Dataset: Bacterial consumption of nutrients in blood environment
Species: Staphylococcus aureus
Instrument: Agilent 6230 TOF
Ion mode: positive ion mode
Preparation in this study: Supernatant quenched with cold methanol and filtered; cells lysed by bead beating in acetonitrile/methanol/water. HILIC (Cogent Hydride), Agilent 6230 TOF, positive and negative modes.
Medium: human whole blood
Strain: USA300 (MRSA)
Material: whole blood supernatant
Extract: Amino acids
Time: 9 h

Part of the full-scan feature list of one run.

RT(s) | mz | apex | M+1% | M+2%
747 | 147.003 | 1.6e4 | - | -
747 | 114.016 | 1.5e4 | - | -
747 | 302.131 | 1.4e4 | - | -
747 | 190.983 | 1.2e4 | - | -
747 | 257.522 | 1.2e4 | - | -
747 | 296.976 | 1.2e4 | - | -
747 | 207.991 | 1.1e4 | - | -
747 | 305.137 | 1.1e4 | - | -
747 | 219.059 | 1.1e4 | - | -
747 | 69.984 | 1.0e4 | - | -
747 | 293.164 | 9.3e3 | - | -
747 | 194.987 | 8.5e3 | - | -
747 | 460.967 | 8.1e3 | - | -
747 | 343.020 | 7.3e3 | - | -
747 | 301.113 | 7.1e3 | - | -
747 | 195.118 | 6.9e3 | - | -
747 | 374.055 | 6.7e3 | - | -
748 | 175.523 | 2.2e4 | - | -
748 | 137.068 | 2.1e4 | - | -
748 | 216.086 | 1.4e4 | - | -
748 | 266.083 | 1.1e4 | - | -
748 | 355.019 | 9.3e3 | - | -
748 | 93.505 | 9.2e3 | - | -
748 | 158.079 | 9.2e3 | - | -
748 | 255.950 | 8.1e3 | - | -
748 | 194.989 | 7.6e3 | - | -
748 | 199.079 | 7.3e3 | - | -
749 | 271.102 | 1.7e4 | - | -
749 | 332.011 | 1.3e4 | - | -
749 | 249.013 | 1.2e4 | - | -
749 | 257.031 | 1.1e4 | - | -
749 | 109.532 | 8.7e3 | - | -
749 | 235.085 | 8.1e3 | - | -
750 | 265.181 | 3.2e4 | - | -
750 | 256.987 | 2.2e4 | - | -
750 | 241.040 | 1.7e4 | - | -
750 | 299.045 | 1.7e4 | - | -
750 | 192.063 | 1.5e4 | - | -
750 | 257.035 | 1.1e4 | - | -
750 | 360.031 | 1.0e4 | - | -
750 | 388.000 | 6.8e3 | - | -
751 | 83.056 | 3.6e4 | - | -
751 | 151.036 | 2.2e4 | - | -
751 | 159.013 | 1.6e4 | - | -
751 | 373.067 | 1.3e4 | - | -
751 | 276.091 | 9.6e3 | - | -
751 | 319.016 | 9.5e3 | - | -
751 | 329.973 | 8.6e3 | - | -
751 | 281.006 | 7.6e3 | - | -
751 | 302.004 | 6.7e3 | - | -
751 | 358.055 | 6.6e3 | - | -
752 | 211.088 | 1.9e4 | - | -
752 | 118.536 | 1.4e4 | - | -
752 | 211.037 | 1.2e4 | - | -
752 | 295.049 | 1.1e4 | - | -
752 | 361.063 | 9.0e3 | - | -
752 | 92.993 | 8.2e3 | - | -
752 | 128.951 | 7.5e3 | - | -
752 | 344.050 | 7.3e3 | - | -
752 | 141.961 | 6.7e3 | - | -
753 | 360.692 | 1.9e4 | 45 | -
753 | 145.003 | 1.5e4 | - | -
753 | 285.114 | 1.2e4 | - | -
753 | 377.046 | 7.4e3 | - | -
754 | 303.026 | 1.2e4 | - | -
754 | 249.009 | 9.8e3 | - | -
754 | 175.146 | 7.5e3 | - | -
755 | 157.025 | 1.7e4 | - | -
755 | 241.204 | 8.7e3 | - | -
755 | 77.511 | 7.3e3 | - | -
756 | 205.050 | 2.5e4 | - | -
756 | 219.116 | 7.7e3 | - | -
759 | 185.550 | 7.3e3 | - | -
763 | 161.130 | 3.5e4 | - | -
766 | 322.189 | 1.6e4 | - | -
766 | 354.059 | 8.9e3 | - | -
766 | 263.180 | 8.7e3 | - | -
766 | 235.966 | 7.8e3 | - | -
766 | 276.032 | 6.7e3 | - | -
767 | 316.689 | 1.1e4 | - | -
768 | 357.059 | 7.6e3 | - | -
769 | 270.107 | 1.2e4 | - | -
769 | 223.202 | 9.2e3 | - | -
770 | 134.083 | 1.7e4 | - | -
770 | 293.043 | 1.2e4 | - | -
770 | 266.096 | 6.9e3 | - | -
771 | 369.066 | 3.6e4 | - | -
771 | 353.052 | 8.3e3 | - | -
772 | 235.010 | 1.2e4 | - | -
772 | 235.971 | 9.2e3 | - | -
772 | 206.166 | 7.9e3 | - | -
772 | 256.118 | 6.8e3 | - | -
773 | 350.054 | 2.4e4 | 25 | -
773 | 113.106 | 2.0e4 | - | -
773 | 295.042 | 1.2e4 | - | -
773 | 222.100 | 1.1e4 | - | -
773 | 340.048 | 1.0e4 | - | -
773 | 307.036 | 9.3e3 | - | -
773 | 337.038 | 7.6e3 | - | -
773 | 520.345 | 7.2e3 | - | -
773 | 372.022 | 7.0e3 | - | -
773 | 370.059 | 7.0e3 | - | -
774 | 335.035 | 2.8e4 | - | -
774 | 215.106 | 2.1e4 | - | -
774 | 87.050 | 2.0e4 | - | -
774 | 58.065 | 1.6e4 | - | -
774 | 233.095 | 1.4e4 | - | -
774 | 274.997 | 1.3e4 | - | -
774 | 246.125 | 1.2e4 | - | -
774 | 171.074 | 1.1e4 | - | -
774 | 283.032 | 9.8e3 | - | -
774 | 233.972 | 9.8e3 | - | -
774 | 313.008 | 9.3e3 | - | -
774 | 311.953 | 7.4e3 | - | -
774 | 67.522 | 6.7e3 | - | -
774 | 338.048 | 6.6e3 | - | -
775 | 228.100 | 3.2e4 | - | -
775 | 328.965 | 2.9e4 | - | -
775 | 104.112 | 2.3e4 | - | -
775 | 193.080 | 2.1e4 | - | -
775 | 369.991 | 1.9e4 | - | -
775 | 205.055 | 1.8e4 | - | -
775 | 367.068 | 1.8e4 | - | -
775 | 203.103 | 1.2e4 | - | -
775 | 159.013 | 1.1e4 | - | -
775 | 327.074 | 1.0e4 | - | -
775 | 249.100 | 9.4e3 | - | -
775 | 389.035 | 9.3e3 | - | -
775 | 359.013 | 8.7e3 | - | -
775 | 371.076 | 7.0e3 | - | -
775 | 352.976 | 6.7e3 | - | -
776 | 205.059 | 1.9e4 | - | -
776 | 333.032 | 1.8e4 | - | -
776 | 112.553 | 1.4e4 | - | -
776 | 126.099 | 1.2e4 | - | -
776 | 179.541 | 1.1e4 | - | -
776 | 149.578 | 1.0e4 | - | -
776 | 305.119 | 8.6e3 | - | -
776 | 219.062 | 8.5e3 | - | -
776 | 94.588 | 8.1e3 | - | -
776 | 355.047 | 6.6e3 | - | -
777 | 317.125 | 2.6e4 | - | -
777 | 387.005 | 2.6e4 | 23 | -
777 | 116.528 | 2.0e4 | - | -
777 | 246.068 | 2.0e4 | - | -
777 | 216.052 | 1.4e4 | - | -
777 | 196.081 | 1.4e4 | - | -
777 | 302.967 | 1.3e4 | - | -
777 | 200.034 | 1.3e4 | - | -
777 | 288.113 | 1.0e4 | - | -
777 | 216.093 | 9.1e3 | - | -
777 | 239.183 | 8.9e3 | - | -
777 | 181.984 | 8.6e3 | - | -
777 | 326.988 | 8.2e3 | - | -
777 | 326.049 | 8.1e3 | - | -
777 | 68.996 | 8.0e3 | - | -
777 | 140.954 | 7.7e3 | - | -
777 | 224.101 | 7.6e3 | - | -
777 | 371.002 | 7.2e3 | - | -
778 | 210.093 | 2.3e4 | - | -
778 | 248.092 | 1.9e4 | - | -
778 | 223.124 | 1.8e4 | - | -
778 | 237.091 | 1.7e4 | - | -
778 | 147.018 | 1.3e4 | - | -
778 | 170.067 | 1.3e4 | - | -
778 | 188.054 | 1.1e4 | - | -
778 | 287.089 | 9.6e3 | - | -
778 | 172.086 | 9.6e3 | - | -
778 | 224.018 | 9.4e3 | - | -
778 | 235.966 | 8.1e3 | - | -
778 | 104.059 | 7.0e3 | - | -
779 | 175.024 | 2.8e4 | - | -
779 | 223.072 | 2.3e4 | - | -
779 | 395.223 | 1.9e4 | 41 | -
779 | 442.224 | 1.5e4 | 77 | -
779 | 789.413 | 1.2e4 | - | -
779 | 198.108 | 9.3e3 | - | -
779 | 104.056 | 7.8e3 | - | -
779 | 178.063 | 6.6e3 | - | -
780 | 408.540 | 1.9e4 | 72 | -
780 | 236.093 | 1.7e4 | - | -
780 | 250.108 | 1.3e4 | - | -
780 | 170.072 | 1.0e4 | - | -
780 | 142.087 | 6.9e3 | - | -
781 | 222.105 | 1.2e4 | - | -
781 | 230.184 | 1.0e4 | - | -
781 | 204.047 | 8.5e3 | - | -
781 | 300.201 | 6.7e3 | - | -
782 | 211.092 | 2.5e4 | - | -
782 | 104.106 | 2.3e4 | - | -
782 | 365.526 | 1.5e4 | 59 | -
782 | 189.059 | 8.8e3 | - | -
783 | 200.178 | 2.5e4 | - | -
783 | 345.015 | 7.0e3 | - | -
784 | 221.066 | 3.5e4 | - | -
784 | 147.021 | 9.7e3 | - | -
785 | 229.120 | 2.5e4 | - | -
785 | 210.098 | 2.0e4 | - | -
785 | 141.033 | 1.6e4 | - | -
785 | 283.100 | 1.4e4 | - | -
786 | 293.175 | 1.1e4 | - | -
786 | 188.191 | 1.0e4 | - | -
786 | 291.092 | 8.7e3 | - | -
786 | 150.022 | 8.1e3 | - | -
786 | 246.476 | 7.9e3 | - | -
787 | 182.070 | 2.5e4 | - | -
787 | 171.086 | 1.1e4 | - | -
787 | 254.117 | 9.8e3 | - | -
787 | 189.111 | 7.9e3 | - | -
787 | 337.059 | 7.7e3 | - | -
787 | 369.213 | 7.2e3 | - | -
787 | 229.201 | 6.9e3 | - | -
788 | 127.122 | 2.1e4 | - | -
788 | 215.114 | 1.9e4 | - | -
788 | 205.063 | 1.4e4 | - | -
788 | 257.132 | 1.2e4 | - | -
788 | 272.092 | 7.9e3 | - | -
789 | 233.074 | 1.2e4 | - | -
789 | 76.037 | 1.2e4 | - | -
789 | 308.226 | 7.5e3 | - | -
789 | 323.177 | 7.2e3 | - | -
789 | 339.210 | 7.1e3 | - | -
790 | 305.113 | 8.6e3 | - | -
790 | 249.210 | 7.0e3 | - | -
791 | 303.090 | 1.0e4 | - | -
791 | 203.100 | 9.2e3 | - | -
792 | 270.114 | 1.0e4 | - | -
792 | 73.586 | 8.9e3 | - | -
792 | 172.031 | 8.0e3 | - | -
793 | 237.106 | 2.3e4 | - | -
793 | 239.184 | 1.3e4 | - | -
793 | 323.048 | 9.3e3 | - | -
793 | 309.133 | 8.3e3 | - | -
794 | 357.254 | 2.6e4 | 24 | -
794 | 156.150 | 2.3e4 | - | -
794 | 188.197 | 8.7e3 | - | -
794 | 315.036 | 7.1e3 | - | -
795 | 182.116 | 1.9e4 | - | -
795 | 144.121 | 1.6e4 | - | -
795 | 310.206 | 1.5e4 | - | -
795 | 311.151 | 1.4e4 | - | -
795 | 277.106 | 7.7e3 | - | -
795 | 218.151 | 7.0e3 | - | -
796 | 291.101 | 7.5e3 | - | -
797 | 159.150 | 1.3e4 | - | -
797 | 249.104 | 1.1e4 | - | -
797 | 219.061 | 7.4e3 | - | -
797 | 520.343 | 7.3e3 | - | -
798 | 270.118 | 9.5e3 | - | -
798 | 345.015 | 6.7e3 | - | -
799 | 254.111 | 8.8e3 | - | -
800 | 195.159 | 1.5e4 | - | -
800 | 76.039 | 1.2e4 | - | -
800 | 144.117 | 1.1e4 | - | -
800 | 170.078 | 9.9e3 | - | -
800 | 238.114 | 9.9e3 | - | -
800 | 192.055 | 8.8e3 | - | -
800 | 292.256 | 7.2e3 | - | -
801 | 236.098 | 1.3e4 | - | -
801 | 300.209 | 7.1e3 | - | -
801 | 272.245 | 7.0e3 | - | -
802 | 245.236 | 2.5e4 | - | -
802 | 246.122 | 9.0e3 | - | -
803 | 231.113 | 2.4e4 | - | -
803 | 293.140 | 1.7e4 | - | -
803 | 112.553 | 1.3e4 | - | -
803 | 257.131 | 1.1e4 | - | -
803 | 232.104 | 8.2e3 | - | -
803 | 413.230 | 8.0e3 | - | -
803 | 153.072 | 7.6e3 | - | -
804 | 322.192 | 1.8e4 | - | -
804 | 196.090 | 1.4e4 | - | -
804 | 369.251 | 1.4e4 | - | -
804 | 336.323 | 7.2e3 | - | -
805 | 311.154 | 1.6e4 | - | -
805 | 235.135 | 1.2e4 | - | -
805 | 285.099 | 1.1e4 | - | -
805 | 189.059 | 8.5e3 | - | -
805 | 291.107 | 7.0e3 | - | -
806 | 198.117 | 1.3e4 | - | -
806 | 106.951 | 1.1e4 | - | -
806 | 307.128 | 9.0e3 | - | -
806 | 506.764 | 7.6e3 | - | -
806 | 147.017 | 7.0e3 | - | -
806 | 142.079 | 7.0e3 | - | -
806 | 506.510 | 6.9e3 | - | -
806 | 224.110 | 6.9e3 | - | -
806 | 268.123 | 6.8e3 | - | -
808 | 127.069 | 2.3e4 | - | -
808 | 222.111 | 1.2e4 | - | -
808 | 265.175 | 1.0e4 | - | -
808 | 287.093 | 9.9e3 | - | -
808 | 490.227 | 6.7e3 | - | -
810 | 283.104 | 1.4e4 | - | -
810 | 297.157 | 8.2e3 | - | -
810 | 323.166 | 6.7e3 | - | -
810 | 249.172 | 6.7e3 | - | -
811 | 537.307 | 1.3e4 | 57 | -
811 | 249.108 | 1.2e4 | - | -
811 | 213.103 | 1.0e4 | - | -
811 | 403.231 | 9.3e3 | - | -
811 | 451.305 | 8.1e3 | - | -
812 | 262.095 | 9.5e3 | - | -
812 | 305.127 | 7.9e3 | - | -
812 | 191.062 | 6.9e3 | - | -
813 | 307.135 | 8.7e3 | - | -
813 | 263.175 | 7.7e3 | - | -
813 | 257.236 | 7.6e3 | - | -
814 | 213.145 | 8.7e3 | - | -
815 | 536.973 | 8.2e3 | - | -
816 | 223.095 | 1.7e4 | - | -
816 | 112.551 | 8.7e3 | - | -
816 | 402.986 | 7.6e3 | - | -
817 | 132.100 | 1.5e4 | - | -
817 | 310.056 | 8.4e3 | - | -
817 | 399.245 | 7.9e3 | - | -
818 | 182.113 | 2.0e4 | - | -
818 | 271.111 | 1.7e4 | - | -
818 | 170.078 | 9.7e3 | - | -
818 | 281.150 | 9.3e3 | - | -
818 | 191.066 | 6.6e3 | - | -
819 | 194.161 | 2.1e4 | - | -
819 | 311.156 | 1.6e4 | - | -
819 | 158.968 | 9.5e3 | - | -
819 | 429.265 | 9.1e3 | - | -
819 | 280.180 | 7.4e3 | - | -
821 | 293.142 | 1.8e4 | - | -
821 | 285.279 | 7.1e3 | - | -
821 | 199.133 | 6.9e3 | - | -
822 | 295.209 | 1.8e4 | - | -
822 | 172.029 | 1.1e4 | - | -
822 | 62.026 | 7.0e3 | - | -
822 | 296.156 | 7.0e3 | - | -
823 | 254.109 | 8.4e3 | - | -
823 | 399.271 | 7.4e3 | - | -
824 | 335.299 | 9.9e3 | - | -
824 | 192.057 | 9.7e3 | - | -
824 | 291.107 | 7.2e3 | - | -
824 | 276.082 | 6.8e3 | - | -
826 | 305.128 | 8.3e3 | - | -
826 | 313.993 | 7.4e3 | - | -
827 | 233.080 | 1.1e4 | - | -
827 | 188.058 | 8.5e3 | - | -
827 | 56.973 | 8.1e3 | - | -
827 | 113.049 | 7.2e3 | - | -
827 | 224.110 | 6.9e3 | - | -
827 | 273.085 | 6.8e3 | - | -
828 | 271.108 | 1.7e4 | - | -
828 | 309.141 | 1.0e4 | - | -
829 | 311.153 | 1.9e4 | - | -
829 | 263.174 | 8.8e3 | - | -
829 | 200.033 | 8.0e3 | - | -
829 | 199.134 | 7.3e3 | - | -
829 | 291.112 | 6.8e3 | - | -
830 | 235.136 | 1.4e4 | - | -
830 | 115.081 | 1.1e4 | - | -
830 | 297.148 | 7.3e3 | - | -
831 | 303.094 | 8.1e3 | - | -
832 | 235.083 | 1.3e4 | - | -
832 | 445.296 | 8.4e3 | - | -
832 | 292.210 | 7.6e3 | - | -
832 | 272.092 | 7.5e3 | - | -
832 | 313.996 | 6.9e3 | - | -
832 | 459.312 | 6.9e3 | - | -
833 | 315.027 | 7.2e3 | - | -
834 | 127.047 | 2.7e4 | - | -
834 | 182.097 | 1.9e4 | - | -
834 | 263.171 | 9.0e3 | - | -
835 | 147.980 | 8.3e3 | - | -
836 | 229.053 | 1.0e4 | - | -
836 | 189.061 | 8.4e3 | - | -
836 | 268.251 | 8.4e3 | - | -
836 | 266.151 | 7.6e3 | - | -
836 | 384.542 | 7.4e3 | - | -
836 | 230.174 | 6.8e3 | - | -
837 | 246.068 | 1.4e4 | - | -
837 | 263.091 | 1.3e4 | - | -
838 | 151.627 | 2.3e4 | - | -
838 | 322.186 | 1.8e4 | - | -
838 | 270.109 | 1.1e4 | - | -
838 | 213.103 | 1.1e4 | - | -
838 | 336.322 | 7.3e3 | - | -
839 | 192.059 | 8.8e3 | - | -
839 | 277.146 | 8.2e3 | - | -
840 | 254.236 | 2.2e4 | - | -
840 | 171.091 | 1.4e4 | - | -
840 | 285.102 | 1.1e4 | - | -
841 | 76.036 | 1.4e4 | - | -
841 | 281.248 | 9.3e3 | - | -
842 | 248.092 | 1.2e4 | - | -
842 | 222.113 | 1.1e4 | - | -
842 | 158.968 | 1.0e4 | - | -
842 | 232.108 | 9.6e3 | - | -
842 | 327.111 | 8.5e3 | - | -
842 | 279.212 | 7.2e3 | - | -
842 | 219.059 | 6.9e3 | - | -
843 | 199.134 | 7.3e3 | - | -
844 | 249.107 | 1.4e4 | - | -
844 | 254.112 | 7.9e3 | - | -
844 | 296.160 | 6.6e3 | - | -
